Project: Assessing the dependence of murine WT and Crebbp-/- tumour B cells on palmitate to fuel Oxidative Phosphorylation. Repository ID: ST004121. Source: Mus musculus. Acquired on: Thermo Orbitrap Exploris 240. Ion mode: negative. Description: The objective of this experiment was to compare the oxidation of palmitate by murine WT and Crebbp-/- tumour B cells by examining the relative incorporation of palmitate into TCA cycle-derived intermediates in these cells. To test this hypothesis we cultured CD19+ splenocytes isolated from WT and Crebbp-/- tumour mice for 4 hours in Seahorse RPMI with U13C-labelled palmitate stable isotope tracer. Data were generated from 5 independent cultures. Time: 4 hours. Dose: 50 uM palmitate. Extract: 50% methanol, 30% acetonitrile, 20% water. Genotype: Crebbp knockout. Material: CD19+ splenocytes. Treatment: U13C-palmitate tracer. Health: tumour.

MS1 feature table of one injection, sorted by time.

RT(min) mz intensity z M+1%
2.60 197.082 1.4e5 - -
2.60 524.278 1.4e5 - -
2.60 460.328 1.3e5 - -
2.60 351.145 1.3e5 - -
2.60 298.130 1.2e5 - -
2.60 181.087 1.0e5 - -
2.60 421.226 9.3e4 - -
2.60 317.139 8.8e4 - -
2.60 385.150 8.7e4 - -
2.60 166.994 6.7e4 - -
2.60 255.088 5.7e4 - -
2.61 171.103 7.6e5 - -
2.61 452.278 7.1e5 - -
2.61 409.236 6.1e5 1 22
2.61 113.061 6.0e5 - -
2.61 135.045 5.8e5 - -
2.61 599.320 5.8e5 - -
2.61 143.035 5.1e5 - -
2.61 224.093 4.9e5 - -
2.61 129.056 4.7e5 - -
2.61 134.047 4.6e5 - -
2.61 260.129 4.0e5 - -
2.61 199.061 4.0e5 - -
2.61 99.045 4.0e5 - -
2.61 464.315 4.0e5 1 25
2.61 213.077 3.9e5 - -
2.61 155.035 3.8e5 - -
2.61 205.051 3.7e5 - -
2.61 170.082 3.4e5 - -
2.61 140.072 2.9e5 - -
2.61 155.071 2.9e5 - -
2.61 173.046 2.7e5 - -
2.61 201.077 2.6e5 - -
2.61 243.087 2.6e5 - -
2.61 165.058 2.6e5 - -
2.61 542.347 2.5e5 - -
2.61 169.087 2.5e5 - -
2.61 215.092 2.5e5 - -
2.61 282.252 2.4e5 - -
2.61 572.379 2.2e5 - -
2.61 226.930 2.2e5 - -
2.61 141.092 2.2e5 - -
2.61 211.061 2.2e5 - -
2.61 241.144 2.1e5 - -
2.61 187.097 2.1e5 - -
2.61 184.062 1.8e5 - -
2.61 258.114 1.8e5 - -
2.61 108.082 1.8e5 - -
2.61 270.098 1.8e5 - -
2.61 229.072 1.7e5 - -
2.61 168.067 1.7e5 - -
2.61 173.082 1.7e5 - -
2.61 152.072 1.7e5 - -
2.61 326.125 1.5e5 - -
2.61 111.045 1.5e5 - -
2.61 177.056 1.4e5 - -
2.61 397.198 1.4e5 - -
2.61 227.129 1.4e5 - -
2.61 241.108 1.4e5 - -
2.61 461.160 1.4e5 - -
2.61 177.092 1.4e5 - -
2.61 159.066 1.4e5 - -
2.61 168.030 1.4e5 - -
2.61 227.165 1.4e5 - -
2.61 223.109 1.4e5 - -
2.61 167.071 1.3e5 - -
2.61 317.124 1.3e5 - -
2.61 221.082 1.3e5 - -
2.61 179.071 1.2e5 - -
2.61 201.113 1.2e5 - -
2.61 196.061 1.2e5 - -
2.61 213.113 1.2e5 - -
2.61 141.056 1.1e5 - -
2.61 344.150 1.1e5 - -
2.61 169.051 1.0e5 - -
2.61 181.051 9.7e4 - -
2.61 247.137 9.1e4 - -
2.61 300.026 7.9e4 - -
2.61 283.119 7.9e4 - -
2.61 243.160 7.7e4 - -
2.61 92.025 7.6e4 - -
2.61 642.092 7.0e4 - -
2.63 177.023 7.3e5 - -
2.63 476.266 4.3e5 - -
2.63 357.062 3.6e5 - -
2.63 133.992 3.2e5 - -
2.63 106.041 2.8e5 - -
2.63 187.061 1.9e5 - -
2.63 136.991 1.8e5 - -
2.63 605.258 1.7e5 - -
2.63 469.748 1.7e5 - -
2.63 448.364 1.5e5 - -
2.63 156.067 1.5e5 - -
2.63 495.262 1.4e5 - -
2.63 198.077 9.6e4 - -
2.63 137.036 8.2e4 - -
2.63 82.041 6.9e4 - -
2.63 178.054 6.8e4 - -
2.63 72.009 6.3e4 - -
2.63 97.030 5.8e4 - -
2.63 268.980 4.5e4 - -
2.64 165.058 1.3e5 - -
2.64 255.032 6.0e4 - -
2.64 211.010 4.6e4 - -
2.64 77.015 4.5e4 - -
2.66 170.997 6.1e5 - -
2.66 503.207 7.0e4 - -
2.66 394.108 5.1e4 - -
2.68 372.126 1.9e5 - -
2.68 245.057 5.6e4 - -
2.68 220.179 5.4e4 - -
2.68 282.995 5.0e4 - -
2.68 627.240 4.4e4 - -
2.69 165.021 1.1e5 - -
2.69 420.170 4.2e4 - -
2.71 357.047 1.4e5 - -
2.71 344.035 4.9e4 - -
2.71 213.012 4.8e4 - -
2.72 175.124 4.2e4 - -
2.74 254.698 1.4e5 - -
2.74 74.025 1.2e5 - -
2.74 501.665 9.0e4 2 46
2.74 167.054 8.0e4 - -
2.75 165.021 9.6e4 - -
2.75 166.049 6.3e4 - -
2.75 141.029 3.9e4 - -
2.80 74.025 1.6e5 - -
2.83 426.286 8.4e4 1 32
2.85 90.019 6.1e4 - -
2.86 79.957 9.3e4 - -
2.86 179.035 8.7e4 - -
2.86 118.051 4.6e4 - -
2.88 106.041 4.9e5 - -
2.88 165.058 1.1e5 - -
2.88 290.029 8.0e4 - -
2.88 91.030 7.7e4 - -
2.88 207.066 5.9e4 - -
2.88 123.056 4.9e4 - -
2.89 180.058 7.3e5 - -
2.91 272.019 9.4e4 - -
2.92 527.133 4.5e4 - -
2.94 73.030 5.4e5 - -
2.94 134.061 4.8e4 - -
2.96 136.068 3.7e4 - -
2.97 218.103 7.5e5 1 10
2.97 654.239 3.9e4 - -
2.99 155.002 4.1e4 - -
3.00 159.066 3.1e5 1 10
3.00 110.976 9.6e4 - -
3.02 356.101 4.0e4 - -
3.05 165.058 1.1e5 - -
3.05 207.087 8.8e4 - -
3.05 80.012 4.6e4 - -
3.05 180.034 3.9e4 - -
3.06 140.025 3.0e5 - -
3.06 168.025 2.8e5 - -
3.06 312.011 7.0e4 - -
3.10 79.957 9.9e4 - -
3.10 165.021 9.7e4 - -
3.10 395.090 4.8e4 - -
3.11 106.041 3.3e5 - -
3.11 107.036 6.9e4 - -
3.13 220.936 5.6e4 - -
3.16 115.004 3.0e5 - -
3.17 377.106 7.1e4 - -
3.17 170.020 4.0e4 - -
3.19 79.957 9.9e4 - -
3.25 170.997 6.2e5 - -
3.25 74.025 1.2e5 - -
3.25 255.230 3.8e4 - -
3.25 103.040 3.7e4 - -
3.27 79.957 9.8e4 - -
3.30 106.041 4.0e5 - -
3.30 107.036 7.5e4 - -
3.30 92.025 4.3e4 - -
3.31 170.997 7.0e5 - -
3.33 196.029 1.0e5 - -
3.33 392.138 3.9e4 - -
3.35 130.051 5.6e4 - -
3.35 232.925 5.4e4 - -
3.36 181.051 5.8e5 1 13
3.36 91.031 9.9e4 - -
3.36 215.129 4.0e4 - -
3.39 172.993 3.7e4 - -
3.42 102.020 4.6e4 - -
3.44 297.058 8.0e4 - -
3.47 106.041 2.9e5 - -
3.47 74.025 1.2e5 - -
3.47 154.947 7.5e4 - -
3.50 90.028 2.5e5 - -
3.50 173.958 4.0e4 - -
3.52 172.958 3.5e5 - -
3.52 302.001 4.0e4 - -
3.53 91.031 1.7e5 - -
3.55 170.997 7.6e5 - -
3.55 169.098 6.8e5 - -
3.55 199.038 1.4e5 - -
3.55 332.065 4.1e4 - -
3.56 286.010 4.6e4 - -
3.58 343.063 1.1e5 - -
3.61 106.041 4.1e5 - -
3.61 79.957 9.5e4 - -
3.61 147.045 5.9e4 - -
3.63 156.964 2.3e5 - -
3.63 338.037 7.0e4 - -
3.63 126.965 4.6e4 - -
3.63 375.159 4.3e4 - -
3.64 164.072 7.4e5 1 9
3.66 681.097 4.0e4 - -
3.67 83.025 2.4e5 - -
3.67 109.041 2.0e5 - -
3.67 91.030 1.4e5 - -
3.67 145.051 1.2e5 - -
3.67 92.025 9.0e4 - -
3.67 82.041 8.8e4 - -
3.67 136.052 7.6e4 - -
3.67 120.057 7.5e4 - -
3.67 110.036 6.9e4 - -
3.67 123.056 5.1e4 - -
3.67 133.052 5.1e4 - -
3.67 111.056 4.5e4 - -
3.67 121.041 3.7e4 - -
3.69 166.061 5.4e4 - -
3.73 306.058 6.5e4 - -
3.75 444.199 2.3e5 - -
3.77 91.040 2.1e5 - -
3.77 189.004 5.2e4 - -
3.77 449.177 4.4e4 - -
3.77 291.024 4.3e4 - -
3.78 146.966 3.6e5 - -
3.78 235.954 2.2e5 - -
3.78 165.058 1.1e5 - -
3.78 339.927 8.9e4 - -
3.78 209.949 8.4e4 - -
3.78 166.050 6.1e4 - -
3.78 695.252 5.6e4 - -
3.78 357.938 4.2e4 - -
3.78 569.141 3.7e4 - -
3.80 251.032 2.6e5 - -
3.80 313.931 1.2e5 - -
3.80 445.202 5.9e4 - -
3.80 473.038 4.0e4 - -
3.81 484.164 1.4e5 1 17
3.81 462.120 5.8e4 - -
3.83 74.025 1.2e5 - -
3.83 236.005 4.3e4 - -
3.86 322.069 5.0e4 - -
3.86 166.060 4.3e4 - -
3.88 190.016 4.3e4 - -
3.89 255.197 3.8e4 - -
3.95 116.035 3.9e4 - -
3.97 152.002 1.6e5 - -
3.97 360.071 1.1e5 - -
3.98 106.041 3.8e5 - -
3.98 107.036 9.3e4 - -
4.00 126.905 1.5e5 - -
4.02 681.249 4.7e4 - -
4.03 259.073 2.6e5 1 10
4.03 74.025 1.3e5 - -
4.03 659.267 1.0e5 1 30
4.03 437.053 4.1e4 - -
4.05 448.179 7.2e5 1 16
4.06 411.057 6.9e5 1 9
4.06 489.034 8.1e4 - -
4.06 475.190 8.0e4 - -
4.06 497.172 7.2e4 - -
4.06 619.302 4.7e4 - -
4.06 299.066 4.3e4 - -
4.08 426.135 1.2e5 - -
4.08 470.161 4.2e4 - -
4.09 427.103 3.9e4 - -
4.09 630.130 3.7e4 - -
4.12 413.053 7.7e4 - -
4.14 130.042 2.5e5 - -
4.19 149.108 6.3e5 - -
4.19 133.052 5.0e4 - -
4.19 157.017 4.1e4 - -
4.20 155.010 9.1e4 - -
4.22 106.041 2.9e5 - -
4.22 340.126 4.8e4 - -
4.22 107.036 4.6e4 - -
4.22 298.046 4.3e4 - -
4.22 156.013 3.7e4 - -
4.23 130.042 3.3e5 - -
4.23 165.058 1.1e5 - -
4.23 132.049 1.0e5 - -
4.23 140.986 7.1e4 - -
4.23 235.170 3.8e4 - -
4.25 130.087 7.0e5 - -
4.25 392.031 8.1e4 - -
4.25 550.211 5.8e4 - -
4.26 339.123 2.9e5 - -
4.26 217.083 1.7e5 - -
4.26 131.045 1.3e5 - -
4.26 74.025 1.1e5 - -
4.26 341.130 4.4e4 - -
4.28 302.001 5.3e5 1 8
4.28 150.017 5.2e4 - -
4.28 303.000 4.6e4 - -
4.29 317.079 1.1e5 - -
4.29 379.978 5.2e4 - -
4.31 304.053 4.8e4 - -
4.33 79.958 8.8e4 - -
4.34 166.051 5.1e4 - -
4.36 170.997 7.4e5 - -
4.36 166.050 6.3e4 - -
4.39 165.058 1.1e5 - -
4.39 166.061 5.2e4 - -
4.48 270.102 2.4e5 - -
4.50 79.957 9.5e4 - -
4.50 272.108 7.1e4 - -
4.53 165.058 1.1e5 - -
4.53 624.284 7.0e4 - -
4.53 248.057 4.1e4 - -
4.54 74.025 1.3e5 - -
4.54 202.108 6.2e4 - -
4.54 348.091 4.2e4 - -
4.54 126.020 3.8e4 - -
4.56 144.030 4.4e4 - -
4.57 170.997 6.7e5 - -
4.62 96.977 1.2e5 - -
4.62 146.046 6.7e4 - -
4.65 187.072 8.0e4 - -
4.67 106.041 2.4e5 - -
4.67 124.991 2.2e5 - -
4.67 538.247 9.0e4 1 29
4.67 107.036 6.8e4 - -
4.67 105.046 4.1e4 - -
4.68 116.072 1.9e5 - -
4.70 178.072 1.9e5 - -
4.70 283.133 6.3e4 - -
4.70 262.145 3.8e4 - -
4.73 170.997 7.0e5 - -
4.73 233.078 3.9e5 1 10
4.73 143.046 1.7e5 - -
4.73 403.183 8.3e4 - -
4.73 269.055 6.1e4 - -
4.73 221.155 4.7e4 - -
4.73 415.029 3.8e4 - -
4.75 189.040 3.5e5 - -
4.75 296.074 2.6e5 - -
4.75 304.053 4.4e4 - -
4.76 373.092 5.8e4 - -
4.76 209.024 5.2e4 - -
4.76 444.166 4.1e4 - -
4.78 176.010 1.3e5 - -
4.78 277.931 3.8e4 - -
4.81 447.210 3.9e4 - -
4.86 470.009 1.6e5 - -
4.86 166.060 4.7e4 - -
4.89 410.042 1.1e5 - -
4.89 224.028 3.9e4 - -
4.92 148.044 3.3e5 - -
4.92 322.009 2.2e5 - -
4.92 409.046 3.7e4 - -
4.96 471.009 3.7e4 - -
4.98 359.132 6.4e4 - -
5.01 681.097 4.3e4 - -
5.04 298.914 8.4e4 - -
5.07 411.090 8.0e4 - -
5.09 603.119 6.7e4 - -
5.14 203.067 6.0e4 - -
5.18 74.025 1.3e5 - -
5.18 377.048 7.7e4 - -
5.20 312.972 5.7e4 - -
5.20 392.126 5.7e4 - -
5.20 137.036 4.0e4 - -
5.21 414.170 2.5e5 1 19
5.21 225.065 8.0e4 - -
5.21 625.258 6.9e4 - -
5.24 165.058 1.0e5 - -
5.26 83.025 2.1e5 - -
5.26 109.041 2.0e5 - -
5.26 107.036 1.9e5 - -
5.26 91.030 1.3e5 - -
5.26 92.025 9.4e4 - -
5.26 82.041 7.7e4 - -
5.26 110.036 6.8e4 - -
5.26 136.052 6.3e4 - -
5.26 186.078 4.2e4 - -
5.31 183.082 2.5e5 - -
5.31 632.256 1.9e5 - -
5.31 79.957 1.1e5 - -
5.31 366.035 1.1e5 - -
5.31 379.138 9.1e4 - -
5.31 310.902 6.3e4 - -
5.31 292.892 6.3e4 - -
5.31 350.095 5.6e4 - -
5.31 233.924 3.9e4 - -
5.37 372.971 9.9e4 - -
5.37 380.186 7.5e4 - -
5.39 165.058 1.0e5 - -
5.40 194.906 6.4e5 - -
5.40 272.883 1.5e5 - -
5.40 183.082 1.3e5 - -
5.40 195.906 7.3e4 - -
5.40 313.931 5.3e4 - -
5.43 242.078 3.7e4 - -
5.45 236.005 5.2e4 - -
5.48 116.929 2.7e5 - -
